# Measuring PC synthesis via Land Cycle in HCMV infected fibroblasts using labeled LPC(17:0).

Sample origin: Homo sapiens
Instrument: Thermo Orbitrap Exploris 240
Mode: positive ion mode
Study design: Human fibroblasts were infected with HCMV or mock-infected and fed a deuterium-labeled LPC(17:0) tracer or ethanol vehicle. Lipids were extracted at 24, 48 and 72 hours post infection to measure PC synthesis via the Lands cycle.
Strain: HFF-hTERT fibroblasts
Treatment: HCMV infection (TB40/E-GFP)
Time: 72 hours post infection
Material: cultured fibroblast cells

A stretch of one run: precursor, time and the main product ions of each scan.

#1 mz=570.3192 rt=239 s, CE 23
>25%: [184.073]
<25%: [100.098 127.144 216.921 486.497 566.931 570.314]

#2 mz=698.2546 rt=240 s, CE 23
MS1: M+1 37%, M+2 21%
>25%: [122.915 152.804 239.095 244.928 329.727 440.101]

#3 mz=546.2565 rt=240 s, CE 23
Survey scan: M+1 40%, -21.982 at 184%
>25%: [546.256]
<25%: [99.059 104.029 184.074 191.870 275.166 474.314 485.297]

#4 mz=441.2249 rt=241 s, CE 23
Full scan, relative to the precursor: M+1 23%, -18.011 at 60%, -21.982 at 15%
>25%: [441.224]
<25%: [189.232 278.094 374.651 413.491]

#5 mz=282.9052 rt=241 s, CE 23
>25%: [202.090 251.131 266.956]

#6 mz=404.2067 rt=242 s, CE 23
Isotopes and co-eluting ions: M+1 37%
>25%: [54.923 112.151 146.827 187.877 193.009 202.089 241.773 274.993 317.166 381.830]

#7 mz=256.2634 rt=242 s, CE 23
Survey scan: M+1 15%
>25%: [256.263]

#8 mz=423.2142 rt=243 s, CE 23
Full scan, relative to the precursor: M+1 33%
>25%: [423.214]
<25%: [113.920 177.173 268.786 298.185 313.281]

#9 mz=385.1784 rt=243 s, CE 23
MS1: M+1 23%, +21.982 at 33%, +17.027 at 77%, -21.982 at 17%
>25%: [385.177]
<25%: [71.975 203.768]

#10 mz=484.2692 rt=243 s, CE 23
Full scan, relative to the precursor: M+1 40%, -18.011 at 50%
>25%: [202.089 484.275]
<25%: [148.995 153.803 182.132 191.085 321.157 327.847 430.736]

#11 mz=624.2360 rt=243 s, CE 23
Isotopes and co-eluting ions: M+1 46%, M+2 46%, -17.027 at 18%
>25%: [85.869 186.791 244.164]

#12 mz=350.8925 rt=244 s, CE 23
>25%: [87.989 119.919 135.064 228.968 287.889 308.279]

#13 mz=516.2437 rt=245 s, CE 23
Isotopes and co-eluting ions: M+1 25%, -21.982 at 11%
>25%: [516.243]
<25%: [127.876 133.052 228.971 312.862 353.664 370.321 436.214 457.231]

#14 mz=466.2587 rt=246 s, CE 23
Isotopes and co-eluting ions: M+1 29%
>25%: [112.929 214.947 228.965 314.242 323.704 350.818 436.258]

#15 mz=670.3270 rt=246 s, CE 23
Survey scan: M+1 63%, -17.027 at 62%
>25%: [100.109 116.090 251.918 256.134 270.108 275.175 297.724 492.039]

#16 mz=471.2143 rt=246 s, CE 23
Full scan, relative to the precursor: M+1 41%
>25%: [471.211]
<25%: [102.044 180.827 185.095 193.224 202.090 211.231 251.246 258.049]

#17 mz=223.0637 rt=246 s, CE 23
>25%: [223.064]
<25%: [63.056 99.067 207.032]

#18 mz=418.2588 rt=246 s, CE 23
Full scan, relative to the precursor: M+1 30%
>25%: [74.077 84.046 88.978 100.055 290.906 345.252 360.316 363.170]

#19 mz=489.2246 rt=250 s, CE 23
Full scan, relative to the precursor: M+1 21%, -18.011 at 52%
>25%: [489.225]
<25%: [102.047 166.922 195.041 202.078 295.906 400.986 468.547]

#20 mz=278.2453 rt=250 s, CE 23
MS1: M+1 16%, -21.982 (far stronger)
>25%: [202.078 278.246]
<25%: [80.884 129.942 154.987 160.827 256.910]

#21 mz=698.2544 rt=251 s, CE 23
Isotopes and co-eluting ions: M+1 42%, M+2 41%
>25%: [202.078]
<25%: [92.908 119.927 203.082 221.085 269.743 295.105 423.758]

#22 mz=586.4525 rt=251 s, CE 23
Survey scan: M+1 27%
>25%: [133.086 202.078]
<25%: [78.105 103.144 170.861 228.969 230.048 243.080 322.816]

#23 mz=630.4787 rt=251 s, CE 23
>25%: [202.078]
<25%: [80.948 110.011 122.061 123.902 133.086 203.082 338.746 341.319 342.039 353.033 372.016 473.656 567.962]

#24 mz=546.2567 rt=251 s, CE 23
>25%: [546.256]
<25%: [60.063 63.971 95.081 96.897 146.861 184.073 186.941 348.354 475.428]

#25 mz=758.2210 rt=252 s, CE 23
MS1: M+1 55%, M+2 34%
>25%: [281.051 299.062 355.070 359.029 415.037 429.089 503.107]
<25%: [167.055 221.085 225.043 228.963 239.095 295.103 341.018]

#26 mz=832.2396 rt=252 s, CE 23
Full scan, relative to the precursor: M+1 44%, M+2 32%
>25%: [299.062 355.070]
<25%: [221.085 232.238 239.095 281.051 415.038 595.402 672.214]

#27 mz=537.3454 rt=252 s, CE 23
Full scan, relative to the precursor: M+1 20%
>25%: [184.073]
<25%: [75.110 94.011 121.859 375.353 447.413 454.806]

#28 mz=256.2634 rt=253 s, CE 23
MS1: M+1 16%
>25%: [256.263]

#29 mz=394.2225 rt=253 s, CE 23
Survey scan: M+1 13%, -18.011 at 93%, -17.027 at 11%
>25%: [50.722 57.349 66.381 85.420 88.042 128.117 173.673 247.929]

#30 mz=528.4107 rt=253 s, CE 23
>25%: [63.019 86.871 133.086 266.175 356.371 424.692]

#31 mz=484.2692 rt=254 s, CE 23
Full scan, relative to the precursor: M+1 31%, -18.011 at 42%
>25%: [484.274]
<25%: [63.909 120.072 133.086 296.716 300.754]

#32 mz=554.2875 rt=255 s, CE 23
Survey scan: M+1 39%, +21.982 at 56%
>25%: [202.066 413.268]
<25%: [83.965 146.943 160.930 228.961 354.674 448.996 449.975]

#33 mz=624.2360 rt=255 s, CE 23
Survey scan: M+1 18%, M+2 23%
>25%: [184.074 192.020 202.089 210.031 300.961 549.893]

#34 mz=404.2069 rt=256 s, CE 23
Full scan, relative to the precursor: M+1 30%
>25%: [58.976 113.020 142.062 228.964 258.732 327.069]

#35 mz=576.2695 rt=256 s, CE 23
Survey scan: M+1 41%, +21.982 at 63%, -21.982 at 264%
>25%: [164.008 435.251 533.226 576.266]
<25%: [65.994 67.049 86.006 202.089 228.963 356.148 476.169 511.851]

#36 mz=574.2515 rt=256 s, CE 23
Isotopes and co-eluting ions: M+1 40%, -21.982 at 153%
>25%: [574.251]
<25%: [83.115 167.980 184.073 185.077 186.077 202.066 253.084 300.345 327.735 352.194 463.221 506.263 528.245]

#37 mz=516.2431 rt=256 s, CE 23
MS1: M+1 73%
>25%: [516.243]
<25%: [69.004 182.850 240.035 271.116 321.870 366.320]

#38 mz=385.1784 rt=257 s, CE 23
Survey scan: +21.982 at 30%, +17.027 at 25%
>25%: [385.178]
<25%: [104.901 116.065 145.980 162.820 202.090 249.046]

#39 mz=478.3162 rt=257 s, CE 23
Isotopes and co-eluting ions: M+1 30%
>25%: [56.157 63.163 90.608 96.572 104.638 115.728 148.296 444.418]

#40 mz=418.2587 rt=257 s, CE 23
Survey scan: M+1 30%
>25%: [113.133 183.141 228.960 234.896 382.122 382.673 418.261]

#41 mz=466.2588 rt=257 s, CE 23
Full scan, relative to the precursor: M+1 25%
>25%: [69.791 172.398 193.058 193.916 207.523 207.975 262.687 274.634 283.444]

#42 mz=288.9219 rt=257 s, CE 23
>25%: [127.828 134.118 140.180 141.168 228.970 238.885]

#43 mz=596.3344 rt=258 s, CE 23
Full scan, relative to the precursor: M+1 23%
>25%: [184.073]
<25%: [79.977 173.127 202.090 228.965 256.932 261.032 313.271 596.335]

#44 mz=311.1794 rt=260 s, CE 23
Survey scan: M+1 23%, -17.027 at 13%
>25%: [228.960 228.973]

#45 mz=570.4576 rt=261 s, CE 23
>25%: [184.073]
<25%: [84.919 133.086 290.105 420.862 428.740]

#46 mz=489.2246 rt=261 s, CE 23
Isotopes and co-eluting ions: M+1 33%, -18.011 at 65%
>25%: [489.225]
<25%: [88.978 167.887 296.712 341.724 418.997]

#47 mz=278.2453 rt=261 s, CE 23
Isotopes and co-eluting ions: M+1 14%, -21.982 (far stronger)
>25%: [228.963 278.245]
<25%: [60.045 195.884]

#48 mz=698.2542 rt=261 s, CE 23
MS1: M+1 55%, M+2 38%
>25%: [90.059 202.090 249.052 597.132 610.995 670.660 685.669]

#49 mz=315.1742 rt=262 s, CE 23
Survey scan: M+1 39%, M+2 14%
>25%: [53.014 67.092 176.911 190.067]

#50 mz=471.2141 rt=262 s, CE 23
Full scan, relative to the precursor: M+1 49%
>25%: [471.214]
<25%: [202.090 202.178 219.247 302.114 437.397]

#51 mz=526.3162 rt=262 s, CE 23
>25%: [63.093 88.898 94.061 136.169 184.929 185.210 276.788 327.202 385.273 457.946 470.482 487.055]

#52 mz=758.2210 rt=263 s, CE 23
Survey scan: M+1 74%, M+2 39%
>25%: [281.050 299.062 355.070 359.028 415.036 429.089 503.107]
<25%: [149.045 167.056 202.090 221.084 239.095 299.082 341.018]

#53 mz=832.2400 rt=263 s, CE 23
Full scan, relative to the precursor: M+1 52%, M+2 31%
>25%: [355.070]
<25%: [95.883 173.056 202.089 221.085 239.095 280.324 281.052 299.062 355.092 372.986 429.089 495.607 728.463]

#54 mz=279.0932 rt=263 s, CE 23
>25%: [279.093]
<25%: [82.017 103.923 158.063 276.128]

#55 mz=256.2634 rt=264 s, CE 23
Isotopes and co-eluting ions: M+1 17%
>25%: [256.263]

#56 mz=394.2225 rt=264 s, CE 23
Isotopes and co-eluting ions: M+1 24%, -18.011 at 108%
>25%: [84.941 88.978 131.844]

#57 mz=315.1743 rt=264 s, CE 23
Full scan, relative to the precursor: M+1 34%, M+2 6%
>25%: [53.771 60.659 81.777 113.576 155.467 240.868 249.348 284.294]

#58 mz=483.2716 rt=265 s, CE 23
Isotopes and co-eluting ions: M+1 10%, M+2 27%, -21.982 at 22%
>25%: [202.078]
<25%: [59.008 89.000 102.021 106.128 133.086 134.015 203.082 283.062 312.912 345.156]

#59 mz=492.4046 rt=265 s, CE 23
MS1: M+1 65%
>25%: [202.078]
<25%: [62.955 67.083 70.936 91.987 95.955 114.124 135.081 209.118 219.253 273.074 303.225 320.102 332.713]

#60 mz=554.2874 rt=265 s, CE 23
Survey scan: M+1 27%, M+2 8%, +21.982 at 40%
>25%: [202.078 228.967 413.268]
<25%: [150.156 158.986 203.081 282.790 418.105 450.761 459.730 460.345]

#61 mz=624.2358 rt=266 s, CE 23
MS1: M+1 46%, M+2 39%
>25%: [184.073 202.077]
<25%: [146.815 588.677]

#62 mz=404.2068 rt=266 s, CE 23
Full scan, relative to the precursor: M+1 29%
>25%: [202.077]
<25%: [51.698 58.441 63.337 66.610 84.096 156.133 205.281]

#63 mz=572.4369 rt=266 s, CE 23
>25%: [184.073]
<25%: [89.060 133.086 202.077]

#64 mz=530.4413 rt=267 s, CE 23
>25%: [103.039 389.268]
<25%: [68.042 207.873 228.968 341.032 510.091]

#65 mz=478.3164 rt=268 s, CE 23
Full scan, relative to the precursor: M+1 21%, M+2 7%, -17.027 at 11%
>25%: [82.964 134.022 228.961]

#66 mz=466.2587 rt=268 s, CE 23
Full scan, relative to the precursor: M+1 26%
>25%: [64.882 88.978 127.163 140.910 228.964 260.120 344.045 385.257]

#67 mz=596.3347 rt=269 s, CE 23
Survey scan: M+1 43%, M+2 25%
>25%: [184.073]
<25%: [95.925 112.862 121.108 158.854 202.090 333.817 350.755 520.367 596.335]

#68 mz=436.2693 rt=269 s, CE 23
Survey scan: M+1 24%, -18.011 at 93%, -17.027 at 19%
>25%: [69.530 69.532 71.243 72.621 86.158 110.746 124.570 126.089 296.666 363.590]

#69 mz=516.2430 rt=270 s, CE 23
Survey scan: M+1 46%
>25%: [516.243]
<25%: [128.900 332.088 380.280 390.749]

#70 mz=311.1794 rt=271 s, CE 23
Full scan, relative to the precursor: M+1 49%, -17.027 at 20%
>25%: [143.888 154.803 167.080]

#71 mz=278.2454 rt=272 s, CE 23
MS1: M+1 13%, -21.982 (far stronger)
>25%: [278.246]
<25%: [170.041 218.793 237.752 269.972]

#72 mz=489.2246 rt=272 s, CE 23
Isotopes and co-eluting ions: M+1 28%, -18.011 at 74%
>25%: [489.225]
<25%: [63.095 189.035 243.155 276.973 359.914 466.458]

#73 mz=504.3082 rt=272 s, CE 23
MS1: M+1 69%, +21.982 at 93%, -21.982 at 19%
>25%: [87.928 143.938 299.063 363.289 416.040 491.562]
<25%: [85.025]

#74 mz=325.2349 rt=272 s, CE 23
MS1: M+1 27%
>25%: [325.235]
<25%: [101.001 123.898 142.172 202.090 228.967 280.084]

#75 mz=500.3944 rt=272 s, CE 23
>25%: [500.394]
<25%: [236.149 296.994 482.384]

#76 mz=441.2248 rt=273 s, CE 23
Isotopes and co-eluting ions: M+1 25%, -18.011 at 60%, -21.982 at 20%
>25%: [441.224]
<25%: [112.006 172.002 261.047 283.217]

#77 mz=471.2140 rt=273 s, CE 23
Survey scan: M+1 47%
>25%: [471.214]
<25%: [59.916 83.117 168.937 202.089 212.909 220.986]

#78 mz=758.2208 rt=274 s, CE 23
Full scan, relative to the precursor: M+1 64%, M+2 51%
>25%: [281.050 299.062 355.069 359.028 415.036 429.089 503.107]
<25%: [149.045 184.074 221.085 225.043 239.095 295.102 341.018]

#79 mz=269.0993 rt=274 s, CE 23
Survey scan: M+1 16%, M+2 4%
>25%: [269.099]

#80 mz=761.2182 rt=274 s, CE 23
>25%: [149.045 182.835 184.074 228.966 299.062 300.063 301.059 374.058 417.033 429.087 506.102 520.750]

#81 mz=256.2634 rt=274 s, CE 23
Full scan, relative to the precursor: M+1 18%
>25%: [256.263]

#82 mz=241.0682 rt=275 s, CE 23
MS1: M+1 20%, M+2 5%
>25%: [241.069]
<25%: [228.967]

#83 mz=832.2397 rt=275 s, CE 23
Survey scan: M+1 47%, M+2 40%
>25%: [355.070]
<25%: [135.026 161.881 162.884 202.089 221.084 239.096 281.052 299.062 310.212 341.017 415.037 429.090 593.547]

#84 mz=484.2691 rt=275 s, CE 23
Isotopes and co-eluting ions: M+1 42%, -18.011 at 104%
>25%: [484.275]
<25%: [166.011 230.245 402.238 467.355]

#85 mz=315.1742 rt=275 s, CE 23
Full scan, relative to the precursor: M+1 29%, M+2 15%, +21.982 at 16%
>25%: [61.085 72.998 103.961 118.848 175.952]

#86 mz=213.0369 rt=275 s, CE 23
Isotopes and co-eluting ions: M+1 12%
>25%: [88.978 102.897 147.896 167.023 202.089]

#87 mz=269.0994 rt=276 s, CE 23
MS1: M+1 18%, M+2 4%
>25%: [60.971 112.973 202.089 228.966]

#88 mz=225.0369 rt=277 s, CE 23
>25%: [87.971 93.115 202.090 218.069]

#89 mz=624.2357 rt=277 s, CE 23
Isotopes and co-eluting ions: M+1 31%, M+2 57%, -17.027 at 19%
>25%: [184.073]
<25%: [121.969 185.077 202.090 390.068 444.257 474.017 539.410 550.115]

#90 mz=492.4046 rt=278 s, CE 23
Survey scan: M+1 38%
>25%: [91.905 121.155 126.032 135.080 184.074 228.970 331.170 422.427]

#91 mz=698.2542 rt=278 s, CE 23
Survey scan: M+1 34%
>25%: [184.073 295.103]
<25%: [146.127 221.084 357.249 369.122 415.487 446.234 468.286]
